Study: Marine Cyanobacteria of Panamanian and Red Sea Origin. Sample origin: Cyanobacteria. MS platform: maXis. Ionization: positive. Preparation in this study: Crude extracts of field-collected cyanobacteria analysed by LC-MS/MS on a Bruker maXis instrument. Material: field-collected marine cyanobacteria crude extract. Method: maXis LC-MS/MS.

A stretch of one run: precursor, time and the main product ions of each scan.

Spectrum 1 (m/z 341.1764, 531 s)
107.085 6
121.104 26
133.102 12
147.113 11
160.088 6
167.950 8
175.113 17
235.087 5
241.084 8
283.170 100
284.173 22
339.187 5
339.233 45
341.177 25

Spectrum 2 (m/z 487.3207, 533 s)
105.069 5
186.126 9
197.077 7
203.150 44
230.179 12
255.193 7
269.199 10
276.129 7
341.176 9
360.228 13
388.242 14
420.183 7
435.331 6
449.069 9
479.320 7
485.034 15
485.304 8
487.324 100

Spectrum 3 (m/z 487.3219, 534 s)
105.068 9
134.107 8
170.172 7
203.155 21
229.176 8
269.209 5
270.201 5
302.212 10
350.223 7
360.235 7
388.244 19
412.269 7
449.063 9
479.751 6
483.859 7
485.044 8
485.821 6
487.323 100

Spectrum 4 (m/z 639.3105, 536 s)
336.182 5
336.242 5
341.178 100
342.183 16
357.143 4
359.191 6
466.217 6
467.363 5
493.262 5
494.271 4
503.259 4
531.212 5
566.294 9
593.312 4
595.328 6
596.325 4
637.380 9
639.315 24

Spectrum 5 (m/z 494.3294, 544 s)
105.068 20
122.096 8
131.085 8
133.101 11
165.137 8
186.128 9
203.155 57
204.157 9
229.169 13
255.186 7
267.163 12
269.201 16
303.182 11
363.280 15
371.799 8
380.814 9
483.757 7
494.333 100

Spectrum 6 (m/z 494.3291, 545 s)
105.069 42
107.086 20
119.085 11
120.088 10
122.093 21
133.099 21
161.131 13
186.126 27
203.154 100
204.156 18
229.172 11
269.200 15
270.206 16
301.177 10
431.353 16
447.335 10
492.320 12
494.330 79

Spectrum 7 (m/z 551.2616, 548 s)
421.231 6
449.230 7
450.237 7
460.227 9
462.233 5
463.213 10
464.226 7
477.260 6
478.256 5
493.248 7
508.233 7
522.233 6
523.268 11
533.253 27
534.254 15
535.244 7
549.372 6
551.264 100

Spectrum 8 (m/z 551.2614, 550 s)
311.182 5
435.220 6
449.195 8
450.241 5
451.248 5
459.222 5
461.232 14
462.245 6
463.218 15
464.214 7
477.267 6
523.224 6
523.264 8
533.255 32
534.259 16
535.261 5
549.372 6
551.266 100

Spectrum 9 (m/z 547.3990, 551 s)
143.062 23
273.113 18
293.179 76
311.188 100
312.194 35
329.197 53
433.227 23
446.211 23
449.233 21
450.241 17
463.210 28
477.257 20
495.279 20
523.269 25
533.254 80
534.256 22
545.285 65
547.397 47

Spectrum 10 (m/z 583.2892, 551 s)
120.960 6
122.065 6
423.220 14
459.321 7
460.331 6
481.217 7
494.278 8
495.238 12
496.246 14
539.419 6
549.247 17
550.245 7
553.278 6
555.248 8
555.290 7
556.272 8
581.313 9
583.289 100

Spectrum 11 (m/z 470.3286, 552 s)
131.091 6
145.099 8
169.172 11
181.165 6
186.121 5
188.120 5
203.152 11
255.189 5
269.204 9
301.171 7
431.346 5
433.328 6
448.346 5
467.285 9
467.795 10
468.254 6
468.760 5
470.332 100

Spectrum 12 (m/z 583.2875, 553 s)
254.145 8
395.218 13
421.240 9
423.221 10
459.322 10
476.214 10
477.222 11
478.246 9
495.233 10
497.248 9
527.277 9
549.254 18
550.266 8
555.261 12
556.312 9
581.254 21
581.320 28
583.291 100

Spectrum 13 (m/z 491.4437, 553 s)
105.068 92
107.081 29
145.099 16
201.140 19
203.152 100
242.171 16
269.200 30
283.143 20
361.244 19
363.283 18
390.294 25
473.440 29
487.822 18
488.328 53
488.827 47
489.086 27
489.322 30
491.449 28

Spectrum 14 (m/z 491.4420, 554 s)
104.064 13
105.070 55
107.084 16
186.129 29
203.155 100
255.181 16
269.201 16
270.201 30
329.217 15
360.236 34
362.229 15
447.359 13
487.823 38
488.329 99
488.824 51
489.080 28
489.359 16
491.443 20

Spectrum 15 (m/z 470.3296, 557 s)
97.076 11
105.068 20
149.022 15
152.142 14
169.169 20
192.104 11
203.153 50
229.164 9
235.264 11
326.258 11
329.305 11
415.307 11
417.339 14
431.351 11
447.468 12
451.321 11
468.297 12
470.332 100

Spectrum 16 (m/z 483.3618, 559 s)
105.069 34
119.088 8
201.138 9
203.154 46
215.150 13
237.150 12
245.016 13
269.200 38
361.313 9
405.346 9
447.070 13
449.066 12
479.320 15
480.312 20
480.817 39
481.249 11
481.328 29
483.364 100

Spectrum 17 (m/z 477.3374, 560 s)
105.070 30
135.124 8
139.125 12
169.171 17
203.153 25
235.218 18
269.206 14
270.199 9
329.299 10
350.263 12
396.730 8
412.284 9
413.352 12
466.757 12
474.757 10
475.286 12
475.450 11
477.340 100

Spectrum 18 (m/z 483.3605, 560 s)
105.069 29
119.087 29
186.128 15
187.137 13
203.153 100
255.185 12
269.198 13
356.198 14
447.071 25
449.060 11
480.319 50
480.817 43
481.324 39
481.806 13
483.367 91

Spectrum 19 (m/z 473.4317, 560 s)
77.878 8
105.070 9
117.071 8
169.168 11
186.124 7
203.158 24
204.159 10
236.220 12
269.201 7
411.122 10
419.216 8
469.720 9
470.333 71
470.835 100
470.997 9
471.280 22
471.332 57
471.828 23

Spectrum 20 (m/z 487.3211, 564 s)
105.069 16
119.083 5
145.100 4
186.128 10
203.155 55
204.156 6
255.186 6
269.202 13
270.205 7
323.251 5
334.153 7
360.226 7
367.187 5
417.334 8
418.328 4
471.253 5
479.309 10
487.325 100

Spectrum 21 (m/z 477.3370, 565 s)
143.065 4
157.088 3
169.168 8
184.819 4
186.130 8
203.152 16
204.157 5
219.092 3
233.118 4
260.221 4
269.199 6
343.196 5
358.211 4
385.329 3
413.359 3
433.323 3
447.333 3
477.341 100

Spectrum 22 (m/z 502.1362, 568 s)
112.030 7
117.072 8
121.104 7
145.100 9
165.090 5
166.068 11
181.088 14
189.099 8
202.109 9
343.201 7
343.230 12
349.206 7
374.251 100
375.258 38
376.258 6
406.216 6
459.282 8
499.828 9

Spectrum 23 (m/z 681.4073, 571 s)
199.147 4
250.134 5
268.142 4
320.240 5
323.655 5
343.192 4
465.288 5
467.292 4
527.330 5
528.308 9
529.322 5
589.339 5
603.383 12
621.399 7
667.280 5
677.330 6
679.418 9
681.411 100

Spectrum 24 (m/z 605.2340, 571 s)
475.208 35
476.218 31
489.231 25
499.212 26
503.244 46
515.240 31
517.223 24
521.255 29
531.239 71
547.232 37
550.258 100
559.232 40
563.261 32
577.234 28
591.257 47
603.223 25
603.402 32
605.237 45

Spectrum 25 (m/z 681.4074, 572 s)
100.109 4
209.132 4
298.052 4
360.227 4
421.241 5
449.282 7
467.295 5
529.315 4
565.345 6
603.375 6
603.420 6
604.385 5
605.392 5
621.385 9
676.957 4
679.415 20
679.472 5
681.412 100

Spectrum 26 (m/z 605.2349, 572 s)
407.218 25
485.231 40
488.219 26
498.195 25
498.238 43
499.213 52
500.224 30
503.240 46
531.244 26
545.214 44
547.239 25
549.253 42
550.255 60
551.268 28
559.234 71
577.236 26
603.227 57
605.237 100

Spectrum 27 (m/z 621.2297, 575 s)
451.211 43
465.229 40
466.235 37
492.213 28
493.257 39
494.266 25
503.244 31
504.252 13
521.253 36
523.233 22
537.250 25
538.257 100
539.259 13
547.230 15
565.243 62
566.245 18
581.271 12
607.254 13

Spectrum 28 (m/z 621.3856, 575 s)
420.228 13
451.211 55
465.228 38
466.235 43
492.218 24
493.259 39
494.264 22
503.239 27
509.214 11
521.253 43
523.230 19
537.248 15
538.257 100
539.259 14
547.232 17
565.244 62
566.248 20
621.393 12

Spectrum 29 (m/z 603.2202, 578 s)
420.201 8
444.230 9
472.216 11
473.211 7
484.193 7
497.190 13
498.205 40
499.208 30
500.216 25
501.223 26
502.238 14
516.214 12
527.207 10
528.206 13
529.218 17
530.223 10
543.205 9
603.222 100

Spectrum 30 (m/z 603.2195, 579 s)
471.218 9
482.210 12
483.181 26
483.215 9
484.193 14
488.220 15
489.234 11
497.197 18
498.206 76
499.211 52
500.218 46
501.228 31
516.214 18
527.207 54
528.207 29
529.224 32
530.223 12
603.221 100

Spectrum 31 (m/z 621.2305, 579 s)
451.211 42
472.225 43
475.241 41
499.215 40
503.243 68
515.244 38
521.253 47
531.237 54
534.224 39
538.256 55
550.260 79
551.264 56
559.228 68
560.233 38
565.244 82
605.279 49
619.220 87
621.235 100

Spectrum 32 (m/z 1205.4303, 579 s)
527.210 6
528.228 5
544.205 3
553.251 7
554.250 3
591.263 3
603.131 3
603.224 100
604.226 44
605.235 26
605.786 4
606.239 17
609.274 22
1205.436 5

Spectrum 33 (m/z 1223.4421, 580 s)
472.223 7
532.198 8
603.221 100
604.229 25
605.235 32
606.235 17
609.272 30
610.272 14
619.220 53
620.217 36
621.232 27
622.233 11
623.235 9
623.287 24
625.202 14
625.275 10
626.266 7
1221.441 8

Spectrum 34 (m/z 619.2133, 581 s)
472.225 33
474.244 35
485.235 44
498.210 29
499.213 30
503.244 68
515.245 53
521.253 58
531.241 100
532.217 36
533.251 35
549.247 54
550.259 85
551.264 87
559.234 92
577.247 33
605.278 82
619.219 81

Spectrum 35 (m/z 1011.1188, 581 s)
249.162 6
353.165 9
479.310 16
493.326 13
494.320 5
495.341 4
659.428 6
681.413 100
681.916 24
682.417 34
682.910 8
973.630 7
975.611 4

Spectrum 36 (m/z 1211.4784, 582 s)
547.226 7
553.253 25
554.259 6
591.262 4
592.267 6
603.222 35
604.227 13
605.238 19
607.246 7
609.269 100
609.353 10
610.270 35
611.277 9
612.266 4
623.300 6
632.267 7
682.433 4
1206.430 7

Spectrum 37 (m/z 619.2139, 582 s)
460.222 15
476.221 21
477.231 18
485.232 24
486.205 16
503.245 41
515.245 25
517.229 15
521.251 28
531.242 100
533.254 21
549.250 43
550.257 69
551.262 95
559.234 65
577.246 22
605.275 51
619.218 27

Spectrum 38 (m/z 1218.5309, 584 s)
360.106 6
591.259 5
592.270 6
603.234 4
605.267 4
609.270 100
609.390 4
610.273 79
611.275 13
612.284 5
623.286 6
624.288 5
668.192 5
1214.031 6

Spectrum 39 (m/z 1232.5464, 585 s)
537.218 5
581.200 5
591.262 7
599.236 7
605.287 10
606.294 8
609.271 82
610.275 29
611.269 20
612.272 5
623.284 100
624.290 43
624.423 8
625.287 8
631.253 30
632.262 5
681.401 5
923.631 4

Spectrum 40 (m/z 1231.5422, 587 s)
501.285 4
537.253 3
555.239 3
591.260 6
592.262 4
604.229 4
605.280 7
606.265 5
609.270 77
610.272 36
611.273 14
621.262 6
621.371 4
623.186 3
623.285 100
624.290 49
625.290 26
631.253 10

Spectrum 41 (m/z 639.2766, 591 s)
420.232 10
451.211 9
452.209 12
465.230 18
466.233 27
477.262 8
493.253 11
494.271 15
521.254 12
523.235 12
538.256 38
539.257 9
548.237 8
565.250 15
566.251 12
622.271 7
637.265 10
639.280 100

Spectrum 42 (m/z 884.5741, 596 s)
91.053 6
105.070 13
120.083 5
143.084 6
159.116 9
160.123 6
186.128 7
187.124 5
203.154 60
204.157 14
259.154 9
269.204 9
276.172 6
358.272 7
390.243 7
493.321 7
494.332 6
884.578 100

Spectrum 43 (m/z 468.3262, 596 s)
104.899 8
105.072 7
106.077 7
119.086 13
145.097 6
161.129 15
162.141 7
169.169 7
188.046 6
193.155 6
255.197 7
360.314 8
465.326 7
466.192 5
466.819 9
468.328 100

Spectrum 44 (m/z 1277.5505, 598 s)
539.238 4
565.247 4
593.281 4
596.304 3
621.266 4
622.281 4
639.280 100
640.282 54
641.286 18
677.218 4

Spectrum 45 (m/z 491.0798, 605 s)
105.070 22
119.086 11
121.030 13
145.099 9
149.023 100
150.025 19
172.953 12
203.156 24
204.157 12
269.201 11
417.031 20
431.267 11
487.824 27
488.325 31
488.838 13
489.083 29
489.331 10
491.081 22

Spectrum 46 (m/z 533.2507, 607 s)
166.065 7
181.089 7
239.146 7
342.219 12
374.249 41
375.253 12
406.226 11
432.214 6
437.187 8
439.185 7
472.182 6
500.218 23
501.218 6
505.261 13
515.240 51
516.246 23
517.249 11
533.252 100

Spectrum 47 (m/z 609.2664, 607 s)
203.148 11
401.277 9
419.280 11
433.241 10
450.242 10
463.215 12
477.241 13
489.307 11
499.235 12
522.217 9
531.228 9
549.245 11
550.254 42
551.262 34
559.234 12
593.250 9
598.289 9
609.272 100

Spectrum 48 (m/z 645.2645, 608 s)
511.245 2
512.246 3
533.262 2
535.206 2
537.225 27
538.232 15
539.230 4
555.231 5
556.242 4
557.278 2
572.240 4
573.242 2
581.218 8
582.215 3
601.280 4
627.258 4
643.441 2
645.268 100

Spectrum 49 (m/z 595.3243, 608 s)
109.100 3
127.113 3
169.110 3
211.093 3
421.239 9
422.242 6
460.227 4
479.243 4
507.274 5
522.299 5
523.299 6
533.260 4
534.257 4
536.310 3
566.309 4
567.301 5
593.274 19
595.327 100

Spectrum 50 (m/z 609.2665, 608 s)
176.939 7
251.084 8
419.272 11
450.250 7
463.214 7
464.222 14
477.238 16
477.288 13
478.245 7
490.245 8
499.237 12
535.233 11
549.257 9
550.256 28
551.257 30
591.268 8
607.417 10
609.270 100

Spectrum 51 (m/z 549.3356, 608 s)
114.125 8
136.085 9
179.075 15
189.985 9
193.146 9
225.072 16
263.164 13
293.159 6
313.210 8
331.207 9
369.676 8
378.200 6
419.205 6
438.212 6
476.223 7
546.486 6
547.341 10
549.339 100

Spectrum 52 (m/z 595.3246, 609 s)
183.115 2
421.238 17
422.239 4
435.245 3
476.258 4
479.241 4
493.262 5
507.272 4
522.298 13
523.303 5
533.258 3
535.305 4
536.304 2
566.290 3
567.295 14
568.302 3
593.276 13
595.329 100

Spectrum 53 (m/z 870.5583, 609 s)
105.069 11
119.082 13
159.127 8
179.084 7
185.126 6
203.154 26
211.154 7
269.202 13
417.499 8
449.338 7
463.309 13
464.303 8
465.303 13
603.208 9
646.274 8
807.171 6
868.553 9
870.564 100

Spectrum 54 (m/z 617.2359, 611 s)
471.214 11
472.223 13
474.237 7
483.220 9
497.199 20
498.203 35
499.208 23
500.219 20
501.222 12
513.228 6
531.237 7
543.200 33
544.205 14
545.219 18
549.250 11
550.259 7
605.278 8
617.239 100

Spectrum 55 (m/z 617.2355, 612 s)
215.140 15
472.226 12
473.229 16
474.231 9
476.224 9
497.201 27
498.203 27
499.210 35
500.215 44
501.223 14
502.225 13
529.190 15
543.201 51
544.204 26
545.216 30
546.222 10
615.443 9
617.236 100

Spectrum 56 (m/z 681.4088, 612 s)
151.113 5
174.143 5
183.119 5
221.131 6
311.163 8
467.285 6
511.323 7
527.312 11
528.322 6
589.349 6
603.374 5
604.379 5
621.394 11
678.366 10
678.505 6
679.380 9
679.447 8
681.409 100

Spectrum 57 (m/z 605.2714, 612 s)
460.753 10
474.238 9
491.275 9
530.225 9
531.238 35
532.235 13
533.252 20
534.279 13
546.294 9
550.261 14
584.445 9
591.270 9
600.914 9
602.368 24
602.475 8
603.257 44
603.374 26
605.276 100

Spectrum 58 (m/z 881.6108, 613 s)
119.090 7
157.102 9
184.121 8
186.125 10
191.086 11
199.151 7
203.153 47
204.159 13
261.164 9
269.202 14
390.243 11
394.263 7
447.343 11
493.326 11
523.304 11
645.355 8
877.653 12
881.616 100

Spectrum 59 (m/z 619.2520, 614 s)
254.097 29
271.128 38
448.252 40
458.205 45
460.216 31
476.217 48
499.209 35
515.241 40
521.259 50
531.236 70
532.227 53
543.204 30
545.219 35
550.253 58
551.257 54
559.235 77
605.273 100
617.420 78

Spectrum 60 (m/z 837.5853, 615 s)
147.115 7
169.167 11
184.073 5
198.129 5
227.065 5
231.996 8
360.235 30
361.229 11
362.239 6
365.151 6
509.852 8
531.342 7
834.467 5
834.580 7
837.585 100
